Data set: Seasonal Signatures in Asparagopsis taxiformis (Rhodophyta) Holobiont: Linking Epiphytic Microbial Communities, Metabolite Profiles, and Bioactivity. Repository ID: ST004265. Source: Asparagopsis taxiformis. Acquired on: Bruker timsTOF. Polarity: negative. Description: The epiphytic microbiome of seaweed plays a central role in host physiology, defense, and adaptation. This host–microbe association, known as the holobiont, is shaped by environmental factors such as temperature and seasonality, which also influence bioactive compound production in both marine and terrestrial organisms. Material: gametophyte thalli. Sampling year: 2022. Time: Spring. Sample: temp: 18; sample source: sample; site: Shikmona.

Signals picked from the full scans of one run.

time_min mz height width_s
10.30 352.2051 1.4e3 47
10.30 395.3899 1.1e3 8
10.33 332.2962 2.8e3 9
10.33 678.2778 2.4e3 19
10.33 496.2830 2.4e3 23
10.33 556.3023 1.9e3 17
10.33 420.1534 1.3e3 8
10.33 688.4624 1.2e3 15
10.36 677.2805 2.4e3 25
10.36 796.5262 2.0e3 23
10.36 171.1028 1.5e3 38
10.36 429.2133 1.5e3 28
10.36 489.3815 1.5e3 23
10.39 700.5286 2.9e3 9
10.39 658.5173 2.4e3 9
10.39 785.4979 2.3e3 15
10.39 199.1706 2.2e3 127
10.39 467.4106 1.9e3 8
10.39 469.2292 1.5e3 28
10.39 447.2359 1.4e3 19
10.43 653.4982 2.9e3 8
10.43 509.4574 2.3e3 8
10.43 710.5575 2.1e3 11
10.43 639.4850 1.9e3 9
10.43 916.6044 1.9e3 9
10.43 214.8351 1.6e3 77
10.43 622.5409 1.2e3 9
10.43 689.0117 1.1e3 15
10.46 299.2596 1.2e3 30
10.49 961.6094 2.7e3 9
10.49 951.5815 2.6e3 11
10.49 688.3862 1.3e3 11
10.49 339.2361 1.2e3 23
10.52 699.5054 2.5e3 8
10.52 606.4857 2.0e3 15
10.52 602.4785 1.7e3 8
10.52 526.3121 1.6e3 13
10.55 836.5606 2.0e3 8
10.55 607.4531 1.5e3 19
10.58 665.4901 2.5e3 97
10.58 692.5796 2.3e3 71
10.58 695.4748 2.2e3 34
10.58 751.5376 1.8e3 32
10.58 468.2349 1.5e3 23
10.58 129.0559 1.4e3 19
10.58 688.9269 1.1e3 9
10.61 736.2884 2.3e3 11
10.61 486.2729 1.6e3 62
10.61 710.2652 1.5e3 21
10.61 689.4403 1.5e3 13
10.61 131.9445 1.4e3 28
10.65 773.6330 2.8e3 52
10.65 108.9965 2.6e3 25
10.65 598.5043 2.5e3 9
10.65 627.5199 2.0e3 26
10.65 606.4483 1.9e3 59
10.65 433.2634 1.8e3 81
10.65 145.0327 1.6e3 49
10.65 404.3277 1.6e3 21
10.68 732.3296 2.9e3 42
10.68 598.4610 2.7e3 8
10.68 780.4267 2.6e3 8
10.68 608.4892 2.4e3 8
10.68 756.3840 2.3e3 8
10.68 552.4982 2.1e3 9
10.68 688.4492 1.4e3 15
10.68 702.8275 1.4e3 13
10.68 357.2468 1.4e3 25
10.68 702.1528 1.3e3 13
10.68 703.0851 1.3e3 33
10.68 689.2504 1.1e3 8
10.71 383.1749 2.8e3 58
10.71 762.5777 2.4e3 74
10.71 647.3059 1.9e3 67
10.71 276.8752 1.8e3 43
10.71 702.4457 1.7e3 19
10.71 702.8505 1.7e3 15
10.71 487.3645 1.6e3 45
10.71 755.4267 1.6e3 32
10.71 480.3068 1.5e3 40
10.71 702.4131 1.4e3 15
10.71 703.1197 1.4e3 9
10.71 688.8180 1.3e3 23
10.71 689.4912 1.3e3 15
10.71 702.2421 1.2e3 9
10.74 725.5179 2.8e3 11
10.74 749.5416 2.4e3 54
10.74 742.6537 1.9e3 24
10.74 719.2254 1.9e3 11
10.74 731.4373 1.9e3 68
10.74 345.2835 1.9e3 57
10.74 719.1310 1.8e3 9
10.74 517.2814 1.7e3 42
10.74 406.2882 1.7e3 40
10.74 421.2818 1.7e3 46
10.74 708.6496 1.7e3 17
10.74 702.4270 1.6e3 15
10.74 311.2959 1.6e3 11
10.74 703.0546 1.6e3 11
10.74 537.3497 1.6e3 34
10.74 762.4166 1.3e3 13
10.74 605.4782 1.3e3 25
10.74 700.6086 1.2e3 13
10.77 724.4566 2.6e3 88
10.77 717.5743 2.6e3 52
10.77 765.5565 2.2e3 39
10.77 659.2952 2.1e3 21
10.77 654.6043 1.8e3 25
10.77 756.6338 1.8e3 8
10.77 739.4711 1.7e3 47
10.77 774.6350 1.6e3 48
10.77 703.4299 1.5e3 28
10.80 755.5276 2.7e3 60
10.80 1173.7597 2.6e3 13
10.80 443.1417 2.5e3 96
10.80 742.6197 2.4e3 11
10.80 669.6050 1.9e3 55
10.80 239.0941 1.9e3 79
10.80 540.3285 1.8e3 51
10.80 236.1056 1.2e3 15
10.83 707.5793 2.6e3 69
10.83 425.1853 2.2e3 67
10.83 569.2824 2.2e3 58
10.83 779.5180 2.0e3 30
10.83 657.4574 2.0e3 73
10.83 650.5356 1.8e3 21
10.83 657.3350 1.7e3 33
10.83 625.3998 1.4e3 40
10.83 523.3372 1.2e3 34
10.87 367.1622 2.8e3 82
10.87 363.1850 2.7e3 113
10.87 846.6362 2.6e3 44
10.87 596.3776 2.4e3 56
10.87 611.4557 2.1e3 17
10.87 763.5762 2.0e3 72
10.87 728.6387 2.0e3 37
10.87 704.4765 1.9e3 17
10.87 705.4761 1.6e3 19
10.87 737.5615 1.6e3 45
10.87 680.4507 1.6e3 31
10.87 359.2623 1.4e3 42
10.90 738.4722 2.8e3 56
10.90 760.5457 2.6e3 8
10.90 786.6085 2.3e3 8
10.90 359.0147 1.8e3 11
10.90 123.9023 1.5e3 40
10.90 419.3021 1.5e3 51
10.93 585.3603 2.5e3 96
10.93 531.3728 2.4e3 60
10.93 658.5185 2.2e3 7
10.93 487.2687 2.1e3 92
10.93 121.0296 1.8e3 76
10.93 223.0290 1.6e3 9
10.93 311.1690 1.6e3 71
10.93 815.5905 1.5e3 14
10.93 601.3546 1.3e3 19
10.93 179.0381 1.3e3 14
10.93 653.3570 1.2e3 13
10.96 284.2617 2.1e3 37
10.96 297.2438 1.7e3 60
10.96 702.2973 1.5e3 16
10.96 614.3584 1.4e3 20
10.96 703.2958 1.3e3 15
10.99 144.9649 2.1e3 138
10.99 514.3610 1.7e3 58
10.99 725.4551 1.5e3 64
10.99 214.8351 1.2e3 15
10.99 174.8410 1.2e3 9
11.02 288.7789 2.6e3 42
11.02 172.8431 2.2e3 96
11.02 702.5001 1.8e3 9
11.02 218.8309 1.7e3 23
11.02 526.3133 1.2e3 21
11.02 703.1983 1.2e3 16
11.02 607.4504 1.2e3 15
11.05 311.1177 2.3e3 111
11.05 987.6263 2.3e3 8
11.05 101.9244 2.0e3 31
11.05 779.5730 1.9e3 50
11.05 171.1027 1.8e3 14
11.05 721.5479 1.6e3 49
11.05 702.8847 1.4e3 8
11.05 688.9172 1.3e3 14
11.05 404.3277 1.2e3 13
11.08 997.4297 2.7e3 7
11.08 237.0986 2.6e3 72
11.08 973.3860 2.3e3 7
11.08 421.1491 2.1e3 25
11.08 948.4085 2.0e3 10
11.08 196.8428 2.0e3 38
11.08 425.4000 1.9e3 14
11.08 565.4394 1.6e3 22
11.08 702.4810 1.4e3 21
11.08 689.1908 1.2e3 16
11.10 591.4303 2.2e3 70
11.10 502.4194 2.1e3 66
11.10 645.5136 2.0e3 83
11.10 705.5301 2.0e3 10
11.10 983.4144 1.8e3 7
11.10 320.9985 1.6e3 7
